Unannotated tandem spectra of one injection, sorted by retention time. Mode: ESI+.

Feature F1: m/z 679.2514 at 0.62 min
mz <- c(337.103, 338.108, 365.136, 366.138)
intensity <- c(52.1, 9.5, 100.0, 21.0)

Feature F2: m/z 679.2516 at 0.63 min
mz <- c(337.105, 338.101, 365.135, 366.141)
intensity <- c(62.3, 13.5, 100.0, 12.1)

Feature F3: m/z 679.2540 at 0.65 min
mz <- c(337.105, 338.107, 339.112, 365.064, 365.135, 366.130, 367.137)
intensity <- c(73.5, 8.0, 5.6, 4.2, 100.0, 10.4, 5.4)

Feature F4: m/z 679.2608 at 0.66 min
mz <- c(337.104, 338.108, 365.136, 366.142)
intensity <- c(72.9, 12.0, 100.0, 22.4)

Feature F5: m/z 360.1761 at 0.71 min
mz <- c(105.033, 116.069, 163.075, 164.077, 247.133, 264.998, 266.987, 295.089, 301.889, 316.145)
intensity <- c(28.3, 9.6, 100.0, 20.5, 7.8, 4.9, 6.6, 5.5, 4.3, 6.2)

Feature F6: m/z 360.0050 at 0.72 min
mz <- c(105.032, 129.982, 154.987, 163.077, 164.078, 217.087, 266.151, 287.998, 320.082, 330.934)
intensity <- c(21.4, 5.5, 6.6, 100.0, 33.2, 6.3, 6.3, 7.9, 10.1, 7.1)

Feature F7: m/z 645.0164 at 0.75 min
mz <- c(149.060, 150.060, 268.897, 324.955, 335.195, 337.080, 337.107, 341.999, 351.915, 645.011)
intensity <- c(87.9, 31.8, 35.5, 32.7, 28.0, 57.0, 72.0, 28.0, 30.8, 100.0)

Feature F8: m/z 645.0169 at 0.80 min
mz <- c(149.058, 157.097, 238.932, 283.024, 304.028, 316.150, 328.093, 337.107, 556.562, 645.010)
intensity <- c(100.0, 20.5, 21.4, 20.5, 23.9, 36.8, 36.8, 65.0, 21.4, 82.0)

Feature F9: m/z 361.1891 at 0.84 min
mz <- c(105.032, 143.119, 149.063, 163.076, 164.068, 164.084, 195.082, 255.941, 289.986, 339.359)
intensity <- c(15.0, 7.6, 7.2, 100.0, 5.4, 6.3, 6.8, 5.2, 6.5, 6.3)

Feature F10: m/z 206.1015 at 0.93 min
mz <- c(105.033, 117.057, 146.060, 147.064, 159.090, 170.059, 174.984, 188.070, 189.071, 191.088)
intensity <- c(10.5, 7.9, 25.6, 8.5, 8.5, 7.3, 6.7, 100.0, 10.7, 7.5)

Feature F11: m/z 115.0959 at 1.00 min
mz <- c(74.931, 86.061, 90.946)
intensity <- c(55.3, 42.1, 100.0)

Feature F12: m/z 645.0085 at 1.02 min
mz <- c(282.093, 315.124, 331.241, 333.147, 333.198, 337.106, 374.828, 427.859, 472.483, 514.565)
intensity <- c(37.7, 76.6, 32.5, 40.3, 41.6, 100.0, 35.1, 32.5, 36.4, 32.5)

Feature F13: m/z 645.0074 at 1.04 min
mz <- c(82.911, 149.058, 156.074, 157.040, 337.105, 492.003, 512.985, 545.008, 585.027, 645.016)
intensity <- c(23.3, 93.7, 21.4, 17.6, 40.9, 17.6, 20.1, 19.5, 17.6, 100.0)

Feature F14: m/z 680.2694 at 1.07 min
mz <- c(195.041, 337.105, 338.104, 365.136, 366.138)
intensity <- c(4.0, 30.7, 18.1, 100.0, 26.5)

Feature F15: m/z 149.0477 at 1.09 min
mz <- c(88.955, 98.017, 105.032, 106.024, 126.155, 131.090, 131.949, 135.013)
intensity <- c(6.8, 11.7, 100.0, 6.4, 15.5, 6.0, 9.1, 7.5)

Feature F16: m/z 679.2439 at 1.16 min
mz <- c(337.101, 338.102, 365.057, 365.137, 366.143, 367.144)
intensity <- c(33.5, 6.6, 4.6, 100.0, 20.1, 5.9)

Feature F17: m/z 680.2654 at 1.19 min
mz <- c(337.103, 338.107, 345.965, 365.136, 366.136)
intensity <- c(43.7, 15.1, 4.7, 100.0, 22.1)

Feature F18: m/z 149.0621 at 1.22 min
mz <- c(77.038, 95.048, 105.033, 105.121, 106.039, 106.975, 114.085, 121.032, 149.059)
intensity <- c(2.4, 1.2, 16.9, 1.4, 2.0, 0.9, 2.0, 0.9, 100.0)

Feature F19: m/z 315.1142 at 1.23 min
mz <- c(105.034, 149.060, 150.063)
intensity <- c(11.1, 100.0, 10.1)

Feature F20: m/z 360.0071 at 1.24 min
mz <- c(99.984, 105.032, 109.100, 150.057, 163.074, 164.081, 223.058, 233.974, 274.963, 318.000)
intensity <- c(9.6, 28.8, 7.5, 7.5, 100.0, 10.2, 8.7, 13.8, 8.7, 7.8)

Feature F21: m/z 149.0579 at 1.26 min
mz <- c(77.037, 84.957, 91.053, 105.033, 120.078, 130.093, 132.001, 149.059)
intensity <- c(2.5, 1.3, 1.7, 23.3, 1.5, 1.9, 1.7, 100.0)

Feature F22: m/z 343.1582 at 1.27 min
mz <- c(105.033, 163.074, 164.075, 164.990, 248.935, 283.029, 315.884, 318.278, 341.174, 341.241)
intensity <- c(41.5, 100.0, 17.9, 5.3, 4.4, 4.8, 4.2, 4.0, 5.0, 4.4)

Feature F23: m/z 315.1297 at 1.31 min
mz <- c(105.033, 149.059, 150.062)
intensity <- c(10.1, 100.0, 10.6)

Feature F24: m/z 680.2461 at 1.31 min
mz <- c(337.059, 337.102, 338.108, 365.091, 365.134, 366.139, 622.019, 637.960)
intensity <- c(6.1, 49.1, 9.9, 6.6, 100.0, 39.3, 4.8, 4.5)

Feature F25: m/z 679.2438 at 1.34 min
mz <- c(237.019, 336.992, 337.103, 338.111, 364.168, 365.135, 366.138, 408.114, 417.081, 622.022)
intensity <- c(4.2, 4.6, 78.1, 29.2, 4.9, 100.0, 30.2, 4.5, 4.7, 5.5)

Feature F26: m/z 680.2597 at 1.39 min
mz <- c(337.105, 338.107, 365.089, 365.135, 366.139, 367.140)
intensity <- c(43.3, 18.8, 5.8, 100.0, 21.2, 9.1)

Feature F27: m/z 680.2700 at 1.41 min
mz <- c(243.095, 337.103, 338.105, 365.136, 366.139, 367.143, 470.024, 495.482)
intensity <- c(4.2, 64.6, 12.0, 100.0, 30.1, 10.7, 6.1, 4.7)

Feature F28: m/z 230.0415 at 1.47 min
mz <- c(97.991, 105.037, 127.029, 150.967, 162.010, 185.930, 193.129, 211.122, 215.016, 230.043)
intensity <- c(8.7, 11.4, 8.7, 7.2, 6.9, 7.8, 6.9, 8.1, 9.6, 100.0)

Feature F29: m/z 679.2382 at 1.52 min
mz <- c(282.030, 337.106, 338.106, 339.107, 365.067, 365.133, 366.134, 472.074, 475.051, 490.008)
intensity <- c(5.9, 45.4, 22.2, 4.9, 4.5, 100.0, 23.1, 4.1, 4.9, 5.0)

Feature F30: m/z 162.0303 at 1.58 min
mz <- c(101.078, 105.031, 111.022, 116.049, 117.943, 134.059, 142.026, 143.024, 144.044, 148.035)
intensity <- c(29.2, 93.8, 24.0, 43.8, 44.8, 100.0, 32.3, 44.8, 92.7, 33.3)

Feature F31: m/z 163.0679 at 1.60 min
mz <- c(105.033, 106.953, 131.031, 134.018, 138.986, 139.982, 143.994, 144.050, 145.048, 146.032)
intensity <- c(100.0, 12.6, 12.2, 18.7, 14.8, 10.9, 13.9, 11.3, 12.6, 13.9)

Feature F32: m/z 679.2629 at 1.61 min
mz <- c(337.057, 337.103, 338.105, 365.135, 366.005, 366.139)
intensity <- c(5.2, 63.2, 18.2, 100.0, 4.0, 49.3)

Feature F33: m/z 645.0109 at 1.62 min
mz <- c(149.063, 252.915, 291.019, 333.226, 337.098, 365.133, 508.160, 564.513, 641.502, 645.004)
intensity <- c(67.4, 35.8, 42.1, 36.8, 100.0, 33.7, 45.3, 35.8, 37.9, 33.7)

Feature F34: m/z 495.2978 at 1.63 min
mz <- c(108.032, 155.112, 226.188, 229.198, 239.102, 409.051, 467.548, 493.226, 493.272, 495.300)
intensity <- c(9.9, 15.8, 10.3, 18.5, 10.6, 14.0, 12.0, 14.0, 22.3, 100.0)

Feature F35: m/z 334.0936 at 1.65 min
mz <- c(105.034, 149.032, 149.059, 150.063, 151.068)
intensity <- c(14.4, 4.0, 100.0, 16.8, 4.8)

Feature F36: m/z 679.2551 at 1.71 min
mz <- c(337.104, 338.108, 365.134, 366.138, 483.484)
intensity <- c(43.4, 14.6, 100.0, 30.8, 4.1)

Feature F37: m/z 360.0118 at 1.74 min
mz <- c(105.034, 121.083, 149.013, 163.074, 164.075, 207.102, 224.039, 294.150, 317.086, 337.177)
intensity <- c(14.9, 9.1, 8.8, 100.0, 35.8, 14.2, 8.8, 9.5, 9.8, 7.1)

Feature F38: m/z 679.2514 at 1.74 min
mz <- c(337.104, 338.107, 365.135, 366.139, 367.139)
intensity <- c(52.8, 10.1, 100.0, 24.8, 4.2)

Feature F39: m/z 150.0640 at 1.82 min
mz <- c(77.038, 99.003, 102.975, 105.032, 106.037, 122.023, 128.022, 139.041, 146.033, 150.063)
intensity <- c(8.5, 12.5, 8.8, 94.5, 8.1, 11.8, 9.2, 14.3, 9.6, 100.0)

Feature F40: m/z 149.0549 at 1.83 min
mz <- c(95.044, 99.025, 105.034, 106.036, 117.942, 124.989)
intensity <- c(7.5, 7.0, 100.0, 16.9, 4.6, 4.8)

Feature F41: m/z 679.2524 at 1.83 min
mz <- c(337.104, 338.109, 365.086, 365.133, 366.139)
intensity <- c(46.4, 9.9, 8.7, 100.0, 20.4)

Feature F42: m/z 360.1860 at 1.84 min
mz <- c(105.034, 149.064, 163.075, 164.077, 187.114, 224.106, 228.981, 327.127, 334.087, 342.215)
intensity <- c(21.7, 18.2, 100.0, 9.6, 9.1, 9.4, 12.8, 9.6, 9.1, 7.2)

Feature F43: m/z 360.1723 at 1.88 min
mz <- c(83.053, 105.033, 149.044, 163.075, 164.075, 167.022, 169.963, 204.084, 263.170, 317.886)
intensity <- c(7.6, 26.1, 8.8, 100.0, 10.0, 9.7, 8.8, 9.7, 7.6, 8.2)

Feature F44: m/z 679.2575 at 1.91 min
mz <- c(337.106, 338.111, 365.136, 366.137, 367.143)
intensity <- c(40.9, 12.9, 100.0, 12.8, 7.3)

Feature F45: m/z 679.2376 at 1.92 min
mz <- c(219.935, 337.103, 338.108, 365.136, 366.140, 425.155, 445.138, 507.108, 569.952, 622.025)
intensity <- c(6.1, 68.8, 23.6, 100.0, 51.4, 5.0, 5.7, 5.4, 6.8, 4.7)

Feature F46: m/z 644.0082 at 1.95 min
mz <- c(149.056, 150.062, 305.031, 335.186, 365.049, 513.667, 527.490, 541.859, 641.006, 644.014)
intensity <- c(25.5, 9.2, 6.6, 6.9, 6.9, 8.8, 7.5, 7.3, 16.5, 100.0)

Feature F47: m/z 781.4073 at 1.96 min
mz <- c(123.040, 181.095, 187.110, 270.150, 355.196, 369.207, 428.222, 553.300, 554.291, 781.411)
intensity <- c(9.2, 11.2, 39.7, 11.7, 39.2, 9.7, 10.4, 15.8, 15.0, 100.0)

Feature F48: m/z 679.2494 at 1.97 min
mz <- c(337.105, 338.105, 365.038, 365.134, 366.135, 367.136, 483.559, 622.023)
intensity <- c(79.7, 19.6, 4.1, 100.0, 18.9, 6.5, 4.4, 4.9)

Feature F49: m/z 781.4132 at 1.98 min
mz <- c(187.103, 296.160, 313.175, 326.173, 355.193, 367.209, 553.315, 554.300, 622.024, 781.410)
intensity <- c(16.4, 9.8, 8.8, 11.0, 24.7, 8.8, 11.2, 11.2, 15.2, 100.0)

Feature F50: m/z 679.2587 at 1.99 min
mz <- c(337.104, 338.107, 365.137, 366.142, 445.235)
intensity <- c(29.3, 14.6, 100.0, 19.9, 4.2)

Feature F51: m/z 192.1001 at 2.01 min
mz <- c(107.051, 114.952, 134.061, 135.048, 146.934, 149.032, 150.102, 167.975, 192.100)
intensity <- c(6.2, 6.5, 6.2, 5.9, 5.3, 11.5, 6.2, 11.8, 100.0)

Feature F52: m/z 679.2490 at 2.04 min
mz <- c(337.104, 338.114, 365.092, 365.137, 366.144, 367.144, 675.793)
intensity <- c(49.4, 11.8, 8.6, 100.0, 20.7, 8.0, 4.1)

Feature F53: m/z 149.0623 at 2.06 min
mz <- c(82.067, 105.033, 106.038, 107.041, 130.955, 149.060)
intensity <- c(1.7, 13.5, 0.8, 1.5, 0.9, 100.0)

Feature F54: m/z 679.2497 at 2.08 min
mz <- c(303.010, 337.103, 338.105, 365.135, 366.138, 545.159, 555.693)
intensity <- c(4.1, 48.4, 6.9, 100.0, 18.4, 4.1, 4.9)

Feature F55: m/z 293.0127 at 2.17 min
mz <- c(124.120, 139.038, 155.081, 189.004, 190.090, 218.045, 233.057, 236.029, 247.081, 257.173)
intensity <- c(73.4, 80.0, 83.3, 73.4, 93.4, 73.4, 96.7, 90.0, 100.0, 83.3)

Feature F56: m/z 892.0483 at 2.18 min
mz <- c(156.012, 271.030, 272.029, 315.013, 326.985, 415.970, 539.999, 622.030, 623.032, 685.588)
intensity <- c(15.5, 56.1, 4.4, 4.7, 4.5, 7.3, 7.0, 100.0, 13.7, 4.4)

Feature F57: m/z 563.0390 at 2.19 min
mz <- c(156.011, 204.088, 271.030, 293.012, 294.018, 295.013, 311.025, 334.090, 337.107, 344.996)
intensity <- c(8.1, 8.1, 13.2, 100.0, 17.2, 9.9, 9.1, 7.6, 8.3, 8.7)

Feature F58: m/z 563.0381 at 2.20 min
mz <- c(161.994, 271.035, 293.014, 295.009, 311.026, 337.099, 363.009, 473.996, 510.489, 561.344)
intensity <- c(11.5, 14.9, 100.0, 26.0, 15.2, 10.8, 20.4, 10.5, 13.6, 11.8)

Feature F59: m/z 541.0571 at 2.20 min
mz <- c(156.011, 256.859, 259.104, 271.032, 272.033, 273.028, 344.991, 386.021, 455.069, 471.006)
intensity <- c(48.5, 7.3, 7.1, 100.0, 9.7, 12.9, 9.3, 7.8, 7.3, 6.9)

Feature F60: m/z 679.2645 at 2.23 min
mz <- c(217.118, 314.168, 337.105, 338.108, 365.135, 366.139)
intensity <- c(4.9, 4.2, 50.8, 13.4, 100.0, 23.1)

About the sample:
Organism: Homo sapiens
Instrument: impact
Preparation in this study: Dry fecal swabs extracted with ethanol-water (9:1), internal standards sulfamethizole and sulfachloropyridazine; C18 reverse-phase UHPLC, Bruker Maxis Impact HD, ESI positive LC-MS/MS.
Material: feces
Clinical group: healthy
Time: day 12
Method: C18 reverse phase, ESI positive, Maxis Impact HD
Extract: ethanol-water (9:1)
Data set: Malawi Legume Study
Tags: Stool, metabolomics
